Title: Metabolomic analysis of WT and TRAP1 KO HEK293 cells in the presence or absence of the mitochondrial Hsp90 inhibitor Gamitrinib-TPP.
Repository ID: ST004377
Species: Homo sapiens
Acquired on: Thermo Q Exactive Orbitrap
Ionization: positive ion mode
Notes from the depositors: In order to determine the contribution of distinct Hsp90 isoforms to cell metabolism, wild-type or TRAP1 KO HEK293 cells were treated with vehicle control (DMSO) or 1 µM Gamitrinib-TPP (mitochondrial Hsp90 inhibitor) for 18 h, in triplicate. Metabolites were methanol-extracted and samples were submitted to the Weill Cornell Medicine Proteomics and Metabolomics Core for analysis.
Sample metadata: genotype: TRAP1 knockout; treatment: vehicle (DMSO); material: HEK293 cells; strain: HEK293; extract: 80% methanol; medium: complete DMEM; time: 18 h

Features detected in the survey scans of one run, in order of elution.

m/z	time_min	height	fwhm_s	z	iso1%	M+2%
476.798	12.75	4.2e4	35	-	-	-
192.022	12.75	4.0e4	13	-	-	-
170.118	12.75	3.2e4	437	-	-	-
124.076	12.75	2.6e4	391	-	-	-
529.919	12.75	2.6e4	11	-	-	-
414.884	12.75	2.5e4	43	-	-	-
256.928	12.75	2.2e4	44	-	-	-
202.123	12.75	2.1e4	391	-	-	-
371.112	12.75	2.0e4	13	-	-	-
183.102	12.75	1.6e4	34	-	-	-
253.008	12.77	5.3e4	13	-	-	-
556.793	12.77	5.1e4	21	-	-	-
248.053	12.77	2.8e4	15	-	-	-
539.837	12.77	2.8e4	26	-	-	-
634.796	12.77	2.7e4	31	-	-	-
180.102	12.77	2.3e4	386	-	-	-
782.714	12.77	2.1e4	21	-	-	-
430.861	12.77	2.0e4	35	-	-	-
642.782	12.77	1.9e4	15	-	-	-
357.934	12.77	1.9e4	25	-	-	-
185.092	12.77	1.5e4	11	-	-	-
153.077	12.77	1.5e4	18	-	-	-
146.980	12.79	1.0e5	62	-	-	-
531.864	12.79	7.5e4	26	-	-	-
239.139	12.79	5.4e4	197	-	-	-
158.097	12.79	4.7e4	435	-	-	-
294.938	12.79	2.4e4	19	-	-	-
373.911	12.79	2.2e4	46	-	-	-
680.723	12.79	2.2e4	26	-	-	-
316.961	12.79	2.0e4	40	-	-	-
228.123	12.79	1.6e4	38	-	-	-
191.066	12.81	2.6e5	14	1	7	-
460.824	12.81	2.2e5	34	1	5	-
144.982	12.81	2.0e5	54	-	-	-
573.820	12.81	8.3e4	23	-	-	-
400.900	12.81	7.5e4	14	-	-	-
454.816	12.81	6.3e4	28	-	-	-
196.961	12.81	6.0e4	17	-	-	-
414.897	12.81	6.0e4	26	-	-	-
658.741	12.81	5.5e4	15	-	-	-
562.816	12.81	5.5e4	35	-	-	-
536.819	12.81	5.0e4	31	-	-	-
193.032	12.81	4.6e4	14	-	-	-
116.011	12.81	4.2e4	17	-	-	-
233.059	12.81	4.0e4	18	-	-	-
140.011	12.81	3.9e4	18	-	-	-
218.984	12.81	3.0e4	31	-	-	-
100.021	12.81	2.5e4	17	-	-	-
697.793	12.81	2.5e4	28	-	-	-
213.016	12.81	2.5e4	13	-	-	-
399.904	12.81	2.3e4	17	-	-	-
111.067	12.81	1.9e4	164	-	-	-
353.920	12.83	1.9e5	31	-	-	-
540.834	12.83	9.8e4	28	-	-	-
654.770	12.83	7.8e4	24	-	-	-
498.809	12.83	6.8e4	37	-	-	-
676.752	12.83	5.8e4	35	-	-	-
218.943	12.83	5.7e4	26	-	-	-
557.860	12.83	5.6e4	28	-	-	-
396.861	12.83	5.6e4	37	-	-	-
324.059	12.83	5.6e4	15	-	-	-
152.071	12.83	5.2e4	436	-	-	-
514.837	12.83	4.9e4	23	-	-	-
476.826	12.83	4.8e4	22	-	-	-
493.854	12.83	4.5e4	28	-	-	-
241.227	12.83	3.9e4	440	-	-	-
439.842	12.83	3.8e4	27	-	-	-
629.841	12.83	3.8e4	26	-	-	-
702.748	12.83	3.2e4	36	-	-	-
98.984	12.83	3.0e4	18	-	-	-
811.729	12.83	2.9e4	23	-	-	-
653.786	12.83	2.5e4	21	-	-	-
161.993	12.83	2.3e4	28	-	-	-
392.914	12.83	2.2e4	15	-	-	-
120.966	12.83	2.1e4	30	-	-	-
440.846	12.83	1.9e4	27	-	-	-
409.941	12.83	1.9e4	18	-	-	-
507.918	12.83	1.9e4	19	-	-	-
311.964	12.83	1.9e4	17	-	-	-
612.813	12.83	1.6e4	12	-	-	-
578.775	12.85	8.9e4	30	1	15	-
214.014	12.85	2.6e4	21	-	-	-
284.053	12.85	2.1e4	18	-	-	-
193.144	12.85	2.0e4	394	-	-	-
638.740	12.85	1.9e4	25	-	-	-
556.863	12.85	1.8e4	19	-	-	-
192.044	12.85	1.7e4	12	-	-	-
216.161	12.87	1.7e4	382	-	-	-
260.053	12.90	9.6e4	18	-	-	-
671.797	12.90	3.5e4	28	-	-	-
816.685	12.90	3.3e4	27	-	-	-
492.008	12.90	3.3e4	17	-	-	-
145.049	12.90	3.0e4	19	-	-	-
382.959	12.90	1.7e4	8	-	-	-
732.772	12.90	1.7e4	26	-	-	-
680.766	12.92	2.8e4	27	-	-	-
480.936	12.92	2.2e4	17	-	-	-
402.977	12.92	2.2e4	19	-	-	-
413.887	12.92	2.0e4	48	-	-	-
440.840	12.92	1.9e4	31	-	-	-
323.090	12.94	2.8e4	15	-	-	-
207.005	12.94	2.1e4	17	-	-	-
139.075	12.94	1.6e4	386	-	-	-
278.063	12.96	1.2e5	21	-	-	-
242.642	12.96	8.6e4	17	2	26	-
206.066	12.96	4.3e4	18	-	-	-
305.001	12.96	2.3e4	21	-	-	-
109.028	12.96	1.9e4	13	-	-	-
596.786	12.96	1.7e4	32	-	-	-
202.107	12.96	1.6e4	382	-	-	-
283.019	12.98	2.1e5	19	-	-	-
291.130	12.98	1.2e5	13	1	10	-
436.879	12.98	4.2e4	44	-	-	-
534.856	12.98	2.2e4	39	-	-	-
374.850	12.98	2.1e4	45	-	-	-
580.783	12.98	2.0e4	32	-	-	-
502.918	12.98	1.9e4	17	-	-	-
272.185	12.98	1.6e4	23	-	-	-
698.734	13.00	3.4e4	37	-	-	-
558.801	13.00	3.4e4	36	-	-	-
464.839	13.00	2.2e4	40	-	-	-
261.037	13.03	1.9e5	22	1	8	-
324.129	13.03	2.3e4	10	-	-	-
115.050	13.03	1.6e4	43	-	-	-
600.756	13.05	3.0e4	37	-	-	-
656.778	13.05	2.7e4	35	-	-	-
838.667	13.05	2.1e4	35	-	-	-
231.043	13.05	1.8e4	13	-	-	-
724.730	13.05	1.8e4	39	-	-	-
225.016	13.05	1.6e4	12	-	-	-
720.716	13.05	1.6e4	25	-	-	-
678.759	13.05	1.6e4	31	-	-	-
358.876	13.07	2.4e5	48	-	-	-
600.799	13.07	2.6e4	44	-	-	-
86.024	13.07	1.7e4	172	-	-	-
736.719	13.07	1.6e4	35	-	-	-
424.156	13.09	2.0e4	13	-	-	-
305.080	13.11	9.1e4	22	-	-	-
482.806	13.11	3.4e4	34	-	-	-
584.797	13.11	2.1e4	39	-	-	-
397.145	13.11	1.9e4	13	-	-	-
460.867	13.13	4.0e4	45	-	-	-
237.016	13.13	1.9e4	14	-	-	-
367.135	13.16	7.4e4	22	-	-	-
416.872	13.16	3.1e4	47	-	-	-
219.005	13.16	3.1e4	14	-	-	-
304.906	13.16	3.0e4	41	-	-	-
520.791	13.16	2.3e4	41	-	-	-
240.925	13.18	1.8e5	52	-	-	-
273.037	13.18	8.7e4	18	-	-	-
338.901	13.18	7.1e4	47	-	-	-
622.782	13.18	3.2e4	34	-	-	-
384.872	13.18	2.0e4	46	-	-	-
299.950	13.18	1.6e4	41	-	-	-
243.074	13.20	1.3e5	35	-	-	-
313.029	13.20	4.2e4	17	-	-	-
291.048	13.22	3.6e4	16	-	-	-
308.073	13.22	1.6e4	14	-	-	-
478.835	13.24	7.4e4	34	-	-	-
310.137	13.24	2.4e4	14	-	-	-
172.060	13.24	2.4e4	18	-	-	-
551.994	13.24	1.9e4	12	-	-	-
173.165	13.24	1.6e4	370	-	-	-
190.071	13.26	1.3e5	16	-	-	-
360.883	13.26	5.2e4	34	-	-	-
500.023	13.26	4.9e4	18	-	-	-
256.899	13.26	3.2e4	50	-	-	-
77.527	13.26	2.5e4	16	-	-	-
644.764	13.26	1.7e4	23	-	-	-
274.092	13.29	8.8e4	14	-	-	-
418.843	13.29	4.9e4	35	-	-	-
482.996	13.29	2.2e4	16	-	-	-
85.028	13.29	2.2e4	16	-	-	-
338.876	13.29	2.0e4	27	-	-	-
171.076	13.31	2.4e5	6	-	-	-
126.022	13.31	1.9e5	5	-	-	-
185.077	13.31	1.6e5	24	-	-	-
162.076	13.31	1.2e5	8	-	-	-
330.073	13.31	1.1e5	16	-	-	-
137.046	13.31	9.1e4	388	-	-	-
133.061	13.31	6.7e4	8	-	-	-
106.050	13.31	6.5e4	8	-	-	-
162.112	13.31	6.5e4	9	-	-	-
452.054	13.31	6.4e4	14	-	-	-
282.118	13.31	5.7e4	8	-	-	-
104.107	13.31	4.9e4	12	-	-	-
348.069	13.31	4.8e4	13	-	-	-
500.817	13.31	4.3e4	25	-	-	-
291.119	13.31	4.0e4	8	-	-	-
117.066	13.31	3.9e4	14	-	-	-
100.039	13.31	3.5e4	346	-	-	-
318.079	13.31	3.1e4	14	-	-	-
304.032	13.31	3.0e4	12	-	-	-
167.048	13.31	3.0e4	6	-	-	-
176.103	13.31	2.6e4	12	-	-	-
402.840	13.31	2.2e4	32	-	-	-
265.056	13.31	2.1e4	29	-	-	-
174.087	13.31	1.9e4	155	-	-	-
354.076	13.31	1.9e4	10	-	-	-
224.128	13.31	1.8e4	391	-	-	-
268.103	13.31	1.7e4	62	-	-	-
520.834	13.31	1.6e4	36	-	-	-
184.108	13.31	1.6e4	291	-	-	-
157.061	13.31	1.5e4	9	-	-	-
278.910	13.33	4.4e4	35	-	-	-
396.832	13.33	2.6e4	32	-	-	-
100.051	13.33	1.9e4	385	-	-	-
159.076	13.33	1.7e4	48	-	-	-
170.092	13.33	1.6e4	103	-	-	-
173.092	13.33	1.6e4	26	-	-	-
87.055	13.33	1.6e4	384	-	-	-
388.030	13.33	1.5e4	10	-	-	-
207.998	13.35	9.4e4	17	-	-	-
229.980	13.35	1.8e4	13	-	-	-
459.172	13.35	1.7e4	10	-	-	-
278.087	13.37	3.8e4	19	-	-	-
458.861	13.37	3.4e4	31	-	-	-
193.002	13.37	2.8e4	389	-	-	-
88.039	13.37	2.6e4	18	-	-	-
504.831	13.37	2.0e4	35	-	-	-
375.101	13.39	2.1e4	10	-	-	-
556.838	13.39	1.5e4	27	-	-	-
380.858	13.41	1.6e5	34	-	-	-
353.119	13.41	9.7e4	14	1	14	-
323.091	13.41	2.1e4	14	-	-	-
130.061	13.41	1.6e4	68	-	-	-
303.048	13.44	4.0e4	27	-	-	-
272.053	13.44	3.0e4	17	-	-	-
321.058	13.46	2.3e4	14	-	-	-
178.993	13.46	2.1e4	10	-	-	-
351.068	13.46	2.1e4	19	-	-	-
364.065	13.50	3.2e4	17	-	-	-
589.044	13.52	1.4e5	15	1	23	-
665.038	13.52	2.4e4	17	-	-	-
333.058	13.52	2.1e4	23	-	-	-
158.012	13.52	1.9e4	15	-	-	-
687.021	13.52	1.5e4	9	-	-	-
283.019	13.54	1.6e5	18	1	6	-
225.016	13.54	1.1e5	17	-	-	-
611.026	13.54	4.1e4	15	-	-	-
567.062	13.54	3.0e4	14	-	-	-
741.903	13.54	2.6e4	18	-	-	-
538.083	13.54	2.3e4	10	-	-	-
318.041	13.54	2.0e4	11	-	-	-
631.020	13.54	1.8e4	10	-	-	-
243.026	13.57	1.1e5	17	-	-	-
627.947	13.57	9.0e4	14	1	29	16
199.039	13.57	8.9e4	18	-	-	-
127.039	13.57	8.5e4	14	-	-	-
725.925	13.57	5.2e4	17	1	29	20
768.032	13.57	4.4e4	10	-	-	-
747.915	13.57	3.9e4	19	1	23	-
183.062	13.57	2.7e4	36	-	-	-
260.011	13.57	2.6e4	19	-	-	-
790.014	13.57	2.5e4	11	-	-	-
402.978	13.57	2.5e4	17	-	-	-
703.956	13.57	2.2e4	13	-	-	-
589.009	13.57	2.1e4	14	-	-	-
643.926	13.57	2.1e4	19	-	-	-
279.005	13.57	2.0e4	17	-	-	-
552.971	13.57	2.0e4	18	-	-	-
332.074	13.57	1.7e4	13	-	-	-
240.065	13.57	1.7e4	21	-	-	-
261.037	13.59	2.0e5	15	1	6	-
605.980	13.59	1.1e5	17	1	13	-
206.077	13.59	8.8e4	22	-	-	-
546.999	13.59	6.3e4	15	1	21	-
258.110	13.59	5.1e4	34	-	-	-
359.085	13.59	3.9e4	17	-	-	-
284.053	13.59	3.3e4	11	-	-	-
207.005	13.59	3.0e4	14	-	-	-
531.970	13.59	2.9e4	14	-	-	-
321.129	13.59	2.1e4	12	-	-	-
266.042	13.59	1.8e4	11	-	-	-
262.051	13.61	8.3e4	17	-	-	-
175.144	13.61	8.2e4	23	-	-	-
589.952	13.61	3.9e4	19	-	-	-
305.001	13.61	2.2e4	15	-	-	-
218.034	13.61	2.0e4	15	-	-	-
263.028	13.61	1.7e4	23	-	-	-
260.053	13.61	1.6e4	11	-	-	-
241.049	13.63	1.3e5	21	-	-	-
545.959	13.63	7.3e4	19	-	-	-
567.970	13.63	5.0e4	21	-	-	-
586.976	13.63	4.8e4	14	-	-	-
140.002	13.63	4.7e4	23	-	-	-
200.023	13.63	3.1e4	25	-	-	-
647.936	13.63	3.1e4	21	-	-	-
671.926	13.63	2.9e4	17	-	-	-
589.992	13.63	2.3e4	18	-	-	-
789.876	13.63	1.6e4	19	-	-	-
551.969	13.65	1.3e5	19	-	-	-
649.945	13.65	7.7e4	19	-	-	-
248.097	13.65	5.0e4	31	-	-	-
669.918	13.65	3.7e4	22	-	-	-
665.912	13.65	1.9e4	18	-	-	-
691.900	13.65	1.7e4	21	-	-	-
767.895	13.65	1.7e4	21	-	-	-
912.005	13.67	2.1e4	13	-	-	-
567.940	13.67	1.9e4	17	-	-	-
845.897	13.67	1.8e4	17	-	-	-
769.900	13.69	1.9e4	23	-	-	-
164.057	13.71	2.1e4	30	-	-	-
137.059	13.71	2.0e4	29	-	-	-
195.977	13.71	1.7e4	16	-	-	-
448.973	13.76	5.3e4	14	-	-	-
426.991	13.78	1.4e5	17	-	-	-
744.082	13.80	8.9e4	14	1	26	-
177.051	13.80	6.5e4	16	-	-	-
462.850	13.85	1.8e4	59	-	-	-
460.840	13.85	1.6e4	51	-	-	-
504.832	13.85	1.6e4	25	-	-	-
134.045	13.87	4.9e4	16	-	-	-
221.014	13.87	2.6e4	12	-	-	-
199.033	13.89	7.0e4	12	-	-	-
586.780	13.89	1.7e4	22	-	-	-
348.140	13.91	8.3e4	18	1	17	-
440.824	13.91	3.3e4	18	-	-	-
564.798	13.91	2.9e4	21	-	-	-
263.087	13.91	2.8e4	14	-	-	-
256.899	13.91	2.1e4	56	-	-	-
270.058	13.91	1.8e4	22	-	-	-
176.038	13.93	1.5e5	17	1	8	-
246.110	13.93	1.9e4	44	-	-	-
295.996	13.98	8.9e4	17	-	-	-
405.029	13.98	3.0e4	18	-	-	-
331.147	13.98	1.7e4	29	-	-	-
415.955	13.98	1.5e4	17	-	-	-
447.990	14.00	2.0e4	16	-	-	-
362.063	14.02	1.8e4	13	-	-	-
70.570	14.02	1.7e4	9	-	-	-
426.007	14.04	5.8e4	18	-	-	-
188.176	14.04	2.2e4	49	-	-	-
340.028	14.04	1.5e4	29	-	-	-
340.081	14.06	7.9e4	16	1	15	-
679.105	14.06	2.4e4	16	-	-	-
192.050	14.06	1.8e4	12	-	-	-
657.123	14.09	1.2e5	16	1	23	11
651.115	14.11	2.9e4	17	1	39	-
205.155	14.13	1.2e5	20	1	10	-
307.083	14.13	6.4e4	14	2	30	-
755.100	14.13	2.3e4	14	-	-	-
187.000	14.19	5.2e4	18	-	-	-
328.941	14.19	2.8e4	18	-	-	-
208.982	14.22	3.5e4	20	-	-	-
304.025	14.22	2.2e4	16	-	-	-
350.923	14.22	1.9e4	21	-	-	-
204.027	14.22	1.8e4	25	-	-	-
230.964	14.24	5.9e4	20	-	-	-
341.918	14.24	2.1e4	56	-	-	-
158.922	14.26	9.3e4	58	-	-	-
442.147	14.26	8.9e4	17	1	22	-
238.038	14.26	5.0e4	16	-	-	-
278.881	14.26	4.7e4	58	-	-	-
464.129	14.26	3.0e4	16	-	-	-
406.854	14.26	1.5e4	58	-	-	-
334.035	14.28	1.8e4	17	-	-	-
432.888	14.28	1.7e4	46	-	-	-
124.938	14.28	1.6e4	54	-	-	-
295.093	14.28	1.5e4	14	-	-	-
590.090	14.30	4.0e4	16	-	-	-
382.866	14.30	3.8e4	54	-	-	-
300.892	14.33	1.1e5	55	-	-	-
484.832	14.33	3.1e4	59	-	-	-
454.870	14.33	1.9e4	31	-	-	-
259.092	14.35	4.4e4	14	-	-	-
175.119	14.35	3.7e4	38	-	-	-
467.997	14.35	2.9e4	20	-	-	-
350.156	14.35	2.8e4	13	-	-	-
236.899	14.35	2.3e4	33	-	-	-
538.167	14.35	2.0e4	20	-	-	-
336.140	14.35	1.9e4	10	-	-	-
157.080	14.35	1.9e4	63	-	-	-
261.121	14.35	1.6e4	50	-	-	-
323.091	14.35	1.6e4	14	-	-	-
631.170	14.37	1.4e5	10	1	28	-
408.161	14.37	4.6e4	16	-	-	-
604.983	14.37	2.3e4	13	-	-	-
158.045	14.37	1.7e4	12	-	-	-
365.036	14.37	1.6e4	12	-	-	-
164.930	14.39	2.2e5	51	-	-	-
447.039	14.39	1.2e5	14	1	14	-
287.087	14.39	3.3e4	16	-	-	-
149.064	14.39	3.1e4	24	-	-	-
463.013	14.39	1.6e4	12	-	-	-
349.062	14.41	1.0e5	13	1	13	-
322.874	14.41	4.0e4	52	-	-	-
299.085	14.41	3.1e4	13	-	-	-
469.021	14.41	3.1e4	13	-	-	-
284.889	14.41	2.5e4	33	-	-	-
420.851	14.41	2.5e4	51	-	-	-
371.044	14.41	2.0e4	13	-	-	-
322.910	14.41	1.7e4	29	-	-	-
298.903	14.41	1.6e4	43	-	-	-
262.907	14.43	2.2e5	58	-	-	-
220.925	14.43	1.1e5	52	-	-	-
180.904	14.43	4.1e4	51	-	-	-
316.866	14.43	2.4e4	34	-	-	-
183.975	14.46	1.8e5	60	-	-	-
506.814	14.46	2.0e4	51	-	-	-
